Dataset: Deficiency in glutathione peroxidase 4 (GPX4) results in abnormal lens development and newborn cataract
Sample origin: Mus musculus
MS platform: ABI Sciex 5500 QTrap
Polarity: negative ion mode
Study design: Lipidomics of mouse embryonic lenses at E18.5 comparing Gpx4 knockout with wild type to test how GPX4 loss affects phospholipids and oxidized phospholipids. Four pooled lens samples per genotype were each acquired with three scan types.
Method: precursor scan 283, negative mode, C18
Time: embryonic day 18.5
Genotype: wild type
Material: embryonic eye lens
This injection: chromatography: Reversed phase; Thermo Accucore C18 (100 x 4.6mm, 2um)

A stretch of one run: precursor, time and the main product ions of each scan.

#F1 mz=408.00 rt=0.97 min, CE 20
strong (>30%): 275.87 293.88 311.94 407.90
medium (5-30%): 111.41 129.00 171.00 172.11 192.07 209.09 234.01 234.95 274.89 284.00 292.91 303.92 307.96 335.84 338.08 339.91 344.02 347.96 348.80 361.98 363.95 367.99 371.84 387.98 389.86 390.24 408.31
weak (<5%): 151.01 228.00 256.04 299.96 301.91

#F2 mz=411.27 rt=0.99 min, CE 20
strong (>30%): 350.96 390.93 410.92
medium (5-30%): 131.02 226.99 239.00 247.01 266.96 282.98 284.96 287.00 291.00 300.96 302.97 305.01 306.97 308.99 310.99 323.02 325.00 327.00 330.98 342.96 347.03 370.95 373.01 392.97 411.34
weak (<5%): 171.06 193.00 222.99 229.01 242.99 309.17 323.44 340.95

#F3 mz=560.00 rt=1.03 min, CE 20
strong (>30%): 172.09 217.05 237.02 282.96 344.05 346.00 375.90 459.93 513.70 559.87
medium (5-30%): 248.94 302.93 308.01 315.99 322.90 324.04 325.91 327.98 335.97 351.98 353.96 355.96 367.91 369.98 372.01 373.87 379.90 389.91 393.91 395.88 415.91 433.94 456.03 499.96 519.90 539.85

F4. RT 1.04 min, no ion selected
strong (>30%): 563.50

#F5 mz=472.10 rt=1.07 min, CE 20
strong (>30%): 391.90 451.86 471.89
medium (5-30%): 173.03 187.01 192.36 192.99 229.98 234.95 299.95 301.94 304.06 313.86 324.05 328.06 330.13 333.99 348.02 354.72 366.14 371.90 373.81 387.87 411.86 426.13 432.03 454.17
weak (<5%): 117.06 230.98 299.02 301.04 317.01 326.12 407.88 431.88

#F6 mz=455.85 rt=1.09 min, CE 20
strong (>30%): 299.95 455.90
medium (5-30%): 132.99 137.10 157.03 159.01 159.35 179.01 214.16 223.07 248.20 282.96 304.99 311.95 312.24 320.00 326.93 331.98 335.94 351.96 353.85 355.95 367.87 375.94 392.03 395.86 396.11 415.93 416.10 417.87 424.96 435.88 437.68
weak (<5%): 172.17 310.06 370.77

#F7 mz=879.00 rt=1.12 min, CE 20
strong (>30%): 301.02 385.08 430.90 432.93 439.00 460.86 464.98 476.87 485.10 512.85 515.02 544.90 558.85 670.91 674.90 718.80 754.89 778.86 838.84 878.84
medium (5-30%): 312.93 320.99 335.03 362.92 382.94 392.96 506.86 538.86 590.81 608.82 614.86 714.76 734.86 736.81 742.84 840.85

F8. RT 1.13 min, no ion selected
strong (>30%): 469.50

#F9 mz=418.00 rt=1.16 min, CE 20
strong (>30%): 180.99 417.93
medium (5-30%): 121.12 172.09 181.34 203.04 244.98 274.02 303.86 310.00 311.98 314.08 321.85 337.97 353.88 357.93 373.94 377.95 397.89 399.74 399.99
weak (<5%): 138.97 165.15 217.18 229.99 258.96 300.00 330.05 398.40

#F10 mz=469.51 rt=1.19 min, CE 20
strong (>30%): 352.82 469.88
medium (5-30%): 153.00 171.03 172.08 292.93 298.86 300.93 303.11 304.96 320.99 326.07 326.91 340.94 343.92 345.05 345.92 360.92 364.92 369.00 369.82 370.92 377.81 380.99 388.98 389.90 401.79 405.93 409.87 411.02 429.88 441.77 448.95 450.09 450.90 451.83

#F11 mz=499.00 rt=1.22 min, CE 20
strong (>30%): 458.91 478.90 498.89
medium (5-30%): 283.05 300.95 306.97 308.97 311.03 312.98 315.05 318.99 323.08 325.18 327.06 329.01 330.99 333.01 334.95 339.01 343.02 354.97 356.93 358.91 370.95 372.94 374.95 378.94 390.91 394.91 398.96 410.92 414.90 418.92 434.69 438.92 480.90

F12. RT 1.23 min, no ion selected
strong (>30%): 523.25

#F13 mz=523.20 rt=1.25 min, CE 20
strong (>30%): 418.92 462.86 522.87
medium (5-30%): 298.93 303.05 306.95 312.97 318.99 319.71 320.95 330.95 335.01 338.96 341.06 346.97 350.98 354.90 356.97 358.92 374.91 376.89 378.92 394.99 396.94 398.94 402.94 422.93 436.99 440.98 442.99 454.90 456.90 482.91 502.89 504.86 523.36

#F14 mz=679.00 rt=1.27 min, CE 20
strong (>30%): 454.91 474.89 514.93 678.89
medium (5-30%): 301.03 329.08 344.92 354.97 376.94 390.95 395.01 406.91 408.89 413.02 415.02 421.11 434.96 448.86 456.91 466.89 470.88 472.97 476.88 494.87 496.87 510.94 512.99 534.91 538.93 550.83 554.90 578.83 598.87 618.89 638.88 658.87

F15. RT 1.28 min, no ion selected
strong (>30%): 860.00

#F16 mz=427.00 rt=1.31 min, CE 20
strong (>30%): 406.90 426.91
medium (5-30%): 282.96 298.98 302.97 304.94 307.02 316.90 318.95 322.96 326.95 338.94 340.97 342.97 346.91 352.84 354.88 366.92 378.91 382.97 386.94 398.97 408.91
weak (<5%): 146.99 191.10 193.01 224.95 253.00 263.10 300.96 321.26 330.94 334.91 358.92 363.01 407.35

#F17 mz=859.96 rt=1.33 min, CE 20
strong (>30%): 346.91 353.91 435.89 450.86 455.95 524.87 696.02 819.79 839.85 859.79
medium (5-30%): 517.89 526.99 541.84 590.01 607.86 759.88 841.78

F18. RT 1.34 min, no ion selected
strong (>30%): 433.57

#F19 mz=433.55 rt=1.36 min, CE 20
strong (>30%): 172.10 214.16
medium (5-30%): 156.02 308.95 310.00 311.15 332.96 393.91 414.06 415.80
weak (<5%): 214.46 268.00 330.06 333.91 353.92 433.88

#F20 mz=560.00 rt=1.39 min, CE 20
strong (>30%): 217.04 283.00 298.00 302.95 355.93 368.03 405.88 439.96 466.85 513.72 519.84 541.86 559.83
medium (5-30%): 148.07 243.05 244.98 259.09 323.14 326.98 343.96 346.91 347.09 351.92 369.99 373.91 375.97 391.90 397.95 419.93 423.91 435.92 436.86 459.87 495.82 499.88 540.00

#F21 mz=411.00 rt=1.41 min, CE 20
strong (>30%): 350.95 370.94 390.90 410.90
medium (5-30%): 161.00 210.98 215.02 233.05 237.02 247.01 282.95 286.97 290.95 302.99 305.02 306.96 323.04 325.02 327.01 330.91 342.94 349.10 352.94 366.96 392.93
weak (<5%): 169.04 227.05 274.98 298.90 310.97 315.02 321.02 351.48 362.90 372.85 374.88

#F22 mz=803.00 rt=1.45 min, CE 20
strong (>30%): 317.08 327.07 406.99 512.92 526.83 530.88 538.90 578.84 598.84 618.85 638.86 658.87 662.90 664.86 682.96 718.71 762.89 784.80 802.81
medium (5-30%): 320.95 334.97 408.89 417.14 444.88 452.89 454.92 459.02 470.90 476.90 479.06 496.95 520.91 550.83 574.95 600.86 722.87

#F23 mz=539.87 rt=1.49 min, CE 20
strong (>30%): 539.88
medium (5-30%): 243.03 304.07 306.31 307.95 309.93 312.05 315.98 320.98 325.16 327.96 330.14 331.45 332.02 336.01 339.00 341.88 355.97 363.10 366.99 371.08 375.95 376.05 391.94 395.95 413.99 419.90 425.77 451.93 455.86 459.88 479.85 499.87 503.65 519.86 521.89

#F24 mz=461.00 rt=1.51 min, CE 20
strong (>30%): 356.93 420.91 440.91 460.90
medium (5-30%): 182.95 214.15 240.99 243.00 265.05 299.05 303.00 307.04 309.02 311.04 314.97 317.01 320.98 323.04 328.99 332.95 334.98 336.99 338.94 340.96 352.92 360.95 374.91 376.91 380.96 392.94 396.95 400.93
weak (<5%): 200.10 252.99 402.86 443.25

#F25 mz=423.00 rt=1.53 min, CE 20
strong (>30%): 298.98 362.96 382.93 402.94 422.92
medium (5-30%): 172.11 214.13 256.96 274.98 278.93 302.94 307.00 314.96 316.95 317.12 318.95 322.97 334.97 338.98 342.97 354.98 358.94 363.30 376.86 404.91
weak (<5%): 205.06 221.11 231.00 246.98 270.96 300.99 308.99 312.98 340.95 352.90 394.90

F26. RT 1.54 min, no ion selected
strong (>30%): 404.75
medium (5-30%): 595.50

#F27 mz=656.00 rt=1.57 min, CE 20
strong (>30%): 397.92 471.85 491.98 655.90
medium (5-30%): 298.95 310.10 327.88 332.00 335.96 341.03 353.93 373.97 376.88 379.03 383.91 384.14 385.97 392.99 405.88 411.98 415.00 416.10 421.91 427.95 428.14 431.91 435.88 438.15 451.91 495.86 499.92 515.87 535.78 592.10 619.71 635.93

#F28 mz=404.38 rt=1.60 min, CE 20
strong (>30%): 210.85
medium (5-30%): 150.93 152.92 208.82 211.10 268.77 276.04 323.90 344.96 346.01 364.90 368.92 384.95
weak (<5%): 308.88 346.26

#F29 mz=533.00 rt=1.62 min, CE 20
strong (>30%): 210.86 212.82 268.79 309.10 432.91 532.85
medium (5-30%): 270.77 298.90 301.06 303.04 313.10 317.10 321.09 322.98 328.95 340.94 349.07 352.96 364.91 367.02 368.95 372.99 376.96 387.02 388.98 392.88 408.97 424.94 444.85 445.12 470.95 472.95 492.92 513.00
weak (<5%): 339.04 354.91

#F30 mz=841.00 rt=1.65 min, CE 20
strong (>30%): 362.95 398.92 404.93 446.93 499.90 517.03 536.85 546.96 594.92 598.92 636.90 712.92 780.84 800.85 820.91 840.86
medium (5-30%): 380.91 384.86 430.96 438.93 452.92 507.89 509.06 514.85 524.99 530.95 534.93 558.89 578.65 605.78 614.92 648.80 652.91 654.93 684.88 694.84

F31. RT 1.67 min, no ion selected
strong (>30%): 465.00

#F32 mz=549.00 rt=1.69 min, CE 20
strong (>30%): 364.97 384.95 402.94 442.90 448.87 468.88 488.89 508.90 528.86 548.92
medium (5-30%): 298.92 310.94 314.97 316.96 318.96 324.98 338.99 341.02 344.95 356.95 361.01 368.98 376.94 378.92 389.01 404.90 408.91 420.98 424.90 428.90 444.97 460.94 492.86 503.20 530.88 549.17

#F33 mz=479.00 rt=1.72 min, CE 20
strong (>30%): 458.91 478.91
medium (5-30%): 307.00 313.01 314.98 324.99 326.95 330.94 333.01 334.97 338.98 350.97 352.93 354.93 358.93 371.05 372.98 374.93 378.97 390.97 394.94 398.90 403.05 418.91 438.87
weak (<5%): 109.04 243.10 294.95 302.99 304.98 310.98 342.97 348.94 392.90 410.91 460.89

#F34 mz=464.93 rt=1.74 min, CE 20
strong (>30%): 214.13 301.01 320.99 404.93 424.95 444.93 464.90
medium (5-30%): 182.97 261.10 277.02 298.99 302.94 315.01 318.94 323.03 325.01 329.08 333.14 336.95 338.95 340.94 342.95 344.94 358.91 360.95 364.97 378.87 384.91 388.95 396.88 405.15 425.35 426.89 436.94 446.94
weak (<5%): 406.89

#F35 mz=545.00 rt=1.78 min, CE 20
strong (>30%): 340.95 400.98 524.92 544.88
medium (5-30%): 301.03 309.01 310.95 314.99 316.98 321.04 322.94 325.05 331.03 336.99 338.97 351.00 352.97 354.97 358.97 360.98 368.94 372.99 376.94 378.95 380.95 397.07 398.93 418.85 420.92 424.93 440.93 444.92 464.91 476.84 484.84 504.89

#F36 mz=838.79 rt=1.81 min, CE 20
strong (>30%): 299.07 309.02 319.01 330.98 372.90 384.94 468.99 488.92 494.96 498.95 504.86 516.93 544.88 574.89 594.90 614.88 630.88 634.91 644.80 654.90 678.84 798.84 818.83 838.77
medium (5-30%): 231.02 353.02 356.99 376.95 398.91 464.88 478.89 554.89 612.90 624.95 638.92 698.98

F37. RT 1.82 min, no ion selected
strong (>30%): 406.71 428.00 498.64

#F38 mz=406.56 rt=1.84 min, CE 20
strong (>30%): 346.97 366.93 386.91 406.92
medium (5-30%): 241.01 263.01 269.01 275.00 282.95 290.94 292.91 298.96 300.98 302.98 306.92 310.92 316.94 318.95 320.98 322.94 325.05 326.95 340.99 342.95 363.00 388.90
weak (<5%): 121.17 175.10 186.15 187.07 243.05 253.06 270.95 295.03 304.92 361.05

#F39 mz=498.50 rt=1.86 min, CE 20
strong (>30%): 478.94 498.87
medium (5-30%): 220.95 305.06 306.96 314.96 315.18 317.04 318.99 319.22 320.98 322.98 325.16 328.98 331.02 333.14 334.99 342.95 346.92 349.05 354.94 366.98 370.95 374.90 375.10 395.00 398.92 414.96 418.93 434.89 438.88 458.91 480.91
weak (<5%): 243.10 289.04 372.96

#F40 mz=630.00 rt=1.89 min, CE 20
strong (>30%): 271.05 330.98 332.93 415.90 425.92 432.07 485.89 505.90 509.89 549.93 589.86 609.88 629.87
medium (5-30%): 257.39 304.90 305.95 309.05 313.05 326.98 338.89 340.20 377.90 405.92 407.94 416.90 417.95 419.00 441.84 449.94 465.94 469.88 479.91 530.00 569.89 590.03 611.80
